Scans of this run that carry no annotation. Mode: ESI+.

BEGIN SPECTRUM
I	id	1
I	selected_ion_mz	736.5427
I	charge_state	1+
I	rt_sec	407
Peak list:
57.070(127)
74.097(1000)
90.977(42)
218.783(219)
218.809(43)
226.952(40)
303.343(33)
383.140(36)
439.201(74)
495.265(53)
551.326(65)
END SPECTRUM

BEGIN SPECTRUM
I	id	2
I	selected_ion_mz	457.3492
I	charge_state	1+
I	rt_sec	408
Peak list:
184.889(187)
219.226(419)
252.876(90)
303.324(77)
457.351(1000)
END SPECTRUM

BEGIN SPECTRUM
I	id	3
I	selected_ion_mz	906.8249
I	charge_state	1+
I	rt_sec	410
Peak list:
90.977(406)
158.964(428)
226.951(1000)
294.939(70)
303.341(51)
362.927(165)
430.911(47)
796.253(47)
END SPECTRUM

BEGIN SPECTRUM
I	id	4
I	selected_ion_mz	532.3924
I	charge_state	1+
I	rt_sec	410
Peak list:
57.070(142)
74.097(1000)
90.977(44)
303.314(67)
303.348(60)
445.880(34)
521.437(37)
532.389(191)
END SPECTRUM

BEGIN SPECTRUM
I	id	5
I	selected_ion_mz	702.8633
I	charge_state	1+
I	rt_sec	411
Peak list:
90.977(631)
158.964(616)
226.951(1000)
303.314(35)
303.349(32)
362.925(53)
END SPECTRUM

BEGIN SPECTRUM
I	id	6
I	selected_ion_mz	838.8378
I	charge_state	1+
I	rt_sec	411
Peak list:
90.977(449)
158.964(444)
224.927(60)
226.926(58)
226.951(1000)
226.976(59)
294.939(52)
362.925(172)
430.911(46)
771.607(33)
END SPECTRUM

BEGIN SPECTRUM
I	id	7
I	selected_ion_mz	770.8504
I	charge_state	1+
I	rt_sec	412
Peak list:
90.977(568)
158.964(488)
226.951(1000)
303.334(44)
362.924(92)
END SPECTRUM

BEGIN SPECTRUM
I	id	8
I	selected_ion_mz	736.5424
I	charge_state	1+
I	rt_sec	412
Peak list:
57.071(145)
74.097(1000)
221.106(135)
383.133(61)
421.848(38)
439.202(81)
495.263(126)
616.709(32)
651.487(35)
END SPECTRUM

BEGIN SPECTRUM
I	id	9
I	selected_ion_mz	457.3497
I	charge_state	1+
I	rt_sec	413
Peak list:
184.889(218)
218.186(57)
219.226(314)
252.876(70)
303.328(51)
457.351(1000)
END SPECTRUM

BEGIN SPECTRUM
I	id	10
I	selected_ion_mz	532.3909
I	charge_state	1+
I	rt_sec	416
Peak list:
57.071(165)
74.097(1000)
74.950(62)
130.908(60)
154.106(59)
303.319(179)
303.356(75)
336.823(62)
532.395(325)
END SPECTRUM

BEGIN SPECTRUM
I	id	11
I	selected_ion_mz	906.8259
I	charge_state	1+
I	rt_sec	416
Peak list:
90.977(358)
101.972(32)
104.023(31)
154.108(34)
158.964(463)
226.951(1000)
303.342(37)
362.926(175)
430.911(53)
710.729(33)
END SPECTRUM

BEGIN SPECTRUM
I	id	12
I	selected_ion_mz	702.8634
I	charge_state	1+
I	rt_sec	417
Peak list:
90.977(737)
158.964(578)
226.951(1000)
303.318(46)
362.925(54)
END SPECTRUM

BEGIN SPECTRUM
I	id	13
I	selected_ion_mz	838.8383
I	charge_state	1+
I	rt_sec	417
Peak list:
90.977(495)
158.964(519)
226.951(1000)
303.314(70)
307.755(31)
362.927(181)
430.912(72)
END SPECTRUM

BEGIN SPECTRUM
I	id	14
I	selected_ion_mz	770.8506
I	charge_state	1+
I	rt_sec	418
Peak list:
90.977(643)
158.964(553)
226.951(1000)
294.939(38)
303.317(53)
362.926(71)
END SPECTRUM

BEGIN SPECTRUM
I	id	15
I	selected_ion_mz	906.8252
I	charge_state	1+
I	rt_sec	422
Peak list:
90.977(434)
157.159(31)
158.964(434)
226.951(1000)
294.939(66)
303.326(45)
362.927(192)
430.915(83)
852.270(33)
END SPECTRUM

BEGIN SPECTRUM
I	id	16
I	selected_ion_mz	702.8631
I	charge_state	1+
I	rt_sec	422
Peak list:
90.977(748)
158.964(621)
226.951(1000)
362.925(54)
END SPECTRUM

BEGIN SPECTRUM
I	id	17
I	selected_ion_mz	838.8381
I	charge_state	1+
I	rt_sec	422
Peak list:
90.977(399)
158.964(474)
218.797(195)
226.951(1000)
294.936(53)
303.312(35)
303.347(39)
362.926(181)
430.913(37)
END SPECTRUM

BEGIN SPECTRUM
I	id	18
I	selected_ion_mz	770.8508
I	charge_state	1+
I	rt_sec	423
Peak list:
90.977(586)
104.107(31)
158.964(507)
226.951(1000)
294.937(31)
303.323(46)
362.926(90)
END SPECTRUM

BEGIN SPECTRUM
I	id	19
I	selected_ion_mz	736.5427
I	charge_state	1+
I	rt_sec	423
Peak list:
57.071(130)
74.097(1000)
224.925(51)
327.077(30)
383.138(40)
439.205(35)
495.262(101)
551.329(49)
607.381(44)
END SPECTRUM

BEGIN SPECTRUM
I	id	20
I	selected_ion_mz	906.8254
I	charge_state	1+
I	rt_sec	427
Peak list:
90.977(481)
129.080(34)
158.964(600)
225.105(65)
226.951(1000)
294.940(64)
362.926(245)
430.911(89)
536.412(34)
541.863(41)
572.446(36)
731.493(34)
END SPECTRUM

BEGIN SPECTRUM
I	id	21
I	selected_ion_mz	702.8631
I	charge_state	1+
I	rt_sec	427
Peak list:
90.977(724)
158.964(631)
226.951(1000)
362.926(53)
END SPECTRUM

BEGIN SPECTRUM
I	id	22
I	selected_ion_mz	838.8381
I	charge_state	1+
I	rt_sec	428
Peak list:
90.977(543)
158.964(499)
226.951(1000)
294.938(56)
362.927(185)
430.911(55)
END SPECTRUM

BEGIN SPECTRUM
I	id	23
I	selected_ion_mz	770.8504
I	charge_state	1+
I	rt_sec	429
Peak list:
90.977(595)
158.964(576)
226.951(1000)
294.937(37)
303.332(46)
362.926(95)
END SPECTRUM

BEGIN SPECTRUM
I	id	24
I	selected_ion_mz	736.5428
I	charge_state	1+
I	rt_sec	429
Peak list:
57.071(124)
74.097(1000)
226.951(37)
383.141(43)
439.204(41)
495.265(95)
607.388(35)
END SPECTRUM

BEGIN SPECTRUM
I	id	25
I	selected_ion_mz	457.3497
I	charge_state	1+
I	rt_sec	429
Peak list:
54.284(50)
77.775(41)
136.499(47)
184.888(142)
221.661(89)
221.686(107)
254.871(42)
457.351(1000)
END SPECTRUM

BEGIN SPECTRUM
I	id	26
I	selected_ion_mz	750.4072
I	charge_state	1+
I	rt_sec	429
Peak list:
80.948(80)
90.977(93)
158.964(50)
216.923(161)
218.939(250)
226.951(91)
303.338(49)
317.963(31)
331.148(38)
471.148(60)
653.317(44)
693.345(249)
709.380(1000)
750.402(56)
END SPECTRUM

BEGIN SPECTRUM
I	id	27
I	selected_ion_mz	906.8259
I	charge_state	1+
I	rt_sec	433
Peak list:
90.977(465)
158.964(449)
221.091(56)
221.116(57)
226.951(1000)
294.938(35)
362.925(204)
430.912(62)
END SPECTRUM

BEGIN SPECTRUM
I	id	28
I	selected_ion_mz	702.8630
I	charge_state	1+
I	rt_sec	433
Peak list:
90.977(723)
158.964(587)
226.951(1000)
362.925(49)
END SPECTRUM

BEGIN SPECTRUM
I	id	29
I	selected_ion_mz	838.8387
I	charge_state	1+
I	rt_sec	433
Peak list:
90.977(400)
158.964(487)
226.951(1000)
294.937(62)
303.315(32)
362.927(161)
430.910(55)
END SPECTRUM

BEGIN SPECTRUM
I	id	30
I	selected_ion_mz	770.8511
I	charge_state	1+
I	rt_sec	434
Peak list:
90.977(602)
158.964(558)
226.951(1000)
294.938(37)
303.319(42)
362.925(89)
END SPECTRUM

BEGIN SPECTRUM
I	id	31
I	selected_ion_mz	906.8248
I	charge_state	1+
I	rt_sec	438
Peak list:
90.977(468)
158.964(564)
226.951(1000)
294.940(39)
303.337(37)
362.926(187)
430.910(88)
END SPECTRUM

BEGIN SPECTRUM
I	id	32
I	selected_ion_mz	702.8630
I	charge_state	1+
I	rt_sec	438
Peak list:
90.977(676)
158.964(631)
226.951(1000)
303.320(36)
362.927(60)
END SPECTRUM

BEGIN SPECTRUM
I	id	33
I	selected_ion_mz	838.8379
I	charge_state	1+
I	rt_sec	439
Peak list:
90.977(439)
158.964(502)
224.925(34)
226.951(1000)
294.939(57)
362.926(183)
430.913(43)
END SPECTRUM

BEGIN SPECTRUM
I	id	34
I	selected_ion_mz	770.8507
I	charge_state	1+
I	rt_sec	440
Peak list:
90.977(604)
158.964(545)
226.951(1000)
294.939(46)
303.324(46)
362.927(93)
END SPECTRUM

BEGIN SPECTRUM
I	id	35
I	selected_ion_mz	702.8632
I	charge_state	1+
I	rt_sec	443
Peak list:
90.977(744)
158.964(625)
226.951(1000)
362.927(50)
END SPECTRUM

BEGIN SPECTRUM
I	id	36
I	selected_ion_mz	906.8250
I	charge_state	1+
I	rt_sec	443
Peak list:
90.977(439)
158.964(514)
226.951(1000)
294.937(47)
303.325(85)
362.926(232)
430.913(70)
721.614(30)
END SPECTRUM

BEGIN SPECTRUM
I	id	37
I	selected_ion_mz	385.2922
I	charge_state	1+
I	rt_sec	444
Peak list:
83.086(65)
94.082(69)
104.886(55)
224.913(137)
385.292(1000)
END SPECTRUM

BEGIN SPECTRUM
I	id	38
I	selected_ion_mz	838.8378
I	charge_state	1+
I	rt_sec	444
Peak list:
90.977(457)
158.964(501)
226.951(1000)
294.937(43)
303.340(50)
362.927(202)
430.912(49)
END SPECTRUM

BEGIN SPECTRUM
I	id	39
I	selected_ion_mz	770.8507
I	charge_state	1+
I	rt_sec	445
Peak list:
90.977(589)
158.964(639)
226.951(1000)
294.939(40)
303.339(33)
362.926(80)
END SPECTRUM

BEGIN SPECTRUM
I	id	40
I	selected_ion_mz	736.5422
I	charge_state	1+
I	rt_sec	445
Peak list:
57.071(156)
74.097(1000)
218.024(266)
226.951(33)
303.337(35)
383.139(56)
439.202(80)
495.266(111)
551.326(56)
END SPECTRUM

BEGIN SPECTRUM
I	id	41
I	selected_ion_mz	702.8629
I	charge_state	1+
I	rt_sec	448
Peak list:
90.977(757)
158.964(635)
226.951(1000)
END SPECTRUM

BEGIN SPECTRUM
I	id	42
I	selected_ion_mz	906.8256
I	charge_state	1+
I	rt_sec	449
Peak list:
90.977(462)
158.964(520)
224.907(41)
226.951(1000)
294.938(50)
362.926(227)
430.914(108)
703.412(30)
END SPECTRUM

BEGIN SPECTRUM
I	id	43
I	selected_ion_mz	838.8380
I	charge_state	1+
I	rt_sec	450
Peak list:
90.977(462)
158.964(465)
226.951(1000)
294.937(43)
303.337(59)
362.926(181)
430.911(42)
END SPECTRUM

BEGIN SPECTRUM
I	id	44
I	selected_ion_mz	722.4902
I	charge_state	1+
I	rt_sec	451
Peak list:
57.071(118)
74.097(1000)
251.289(44)
303.316(111)
443.082(45)
449.399(45)
614.211(45)
672.448(56)
END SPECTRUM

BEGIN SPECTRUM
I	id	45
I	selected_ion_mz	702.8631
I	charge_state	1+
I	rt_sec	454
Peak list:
90.977(708)
158.964(595)
226.951(1000)
362.924(50)
END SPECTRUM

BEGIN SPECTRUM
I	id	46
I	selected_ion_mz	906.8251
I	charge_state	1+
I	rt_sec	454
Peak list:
90.977(518)
158.964(556)
226.951(1000)
294.937(46)
303.314(65)
303.356(33)
362.926(228)
430.914(98)
END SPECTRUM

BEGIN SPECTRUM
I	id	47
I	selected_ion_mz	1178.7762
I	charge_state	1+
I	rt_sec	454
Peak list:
90.977(252)
158.964(401)
226.951(1000)
303.307(50)
303.343(70)
362.925(237)
430.914(306)
498.901(55)
758.535(34)
791.561(31)
END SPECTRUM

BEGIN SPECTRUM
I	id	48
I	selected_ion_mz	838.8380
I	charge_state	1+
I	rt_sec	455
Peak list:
90.977(430)
158.964(463)
226.951(1000)
294.938(42)
303.321(42)
362.925(164)
430.913(57)
END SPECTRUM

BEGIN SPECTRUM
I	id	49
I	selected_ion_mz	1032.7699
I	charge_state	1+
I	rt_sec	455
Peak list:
80.948(150)
85.048(70)
90.977(463)
158.964(438)
216.922(557)
221.210(306)
226.951(1000)
352.896(315)
362.930(143)
420.883(251)
456.499(63)
685.966(60)
762.330(78)
856.651(76)
1030.485(66)
END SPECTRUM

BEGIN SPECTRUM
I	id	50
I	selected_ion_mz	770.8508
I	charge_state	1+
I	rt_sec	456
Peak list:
90.977(592)
158.964(540)
226.951(1000)
294.939(39)
303.338(35)
362.926(101)
END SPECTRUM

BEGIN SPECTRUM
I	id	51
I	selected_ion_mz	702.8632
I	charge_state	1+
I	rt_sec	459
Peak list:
90.977(616)
158.964(586)
226.951(1000)
362.926(52)
END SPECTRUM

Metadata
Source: Escherichia coli
Mass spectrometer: Q Exactive HF
Preparation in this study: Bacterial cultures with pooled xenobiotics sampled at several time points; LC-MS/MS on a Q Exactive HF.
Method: Q Exactive HF
Time: time point 2
Study: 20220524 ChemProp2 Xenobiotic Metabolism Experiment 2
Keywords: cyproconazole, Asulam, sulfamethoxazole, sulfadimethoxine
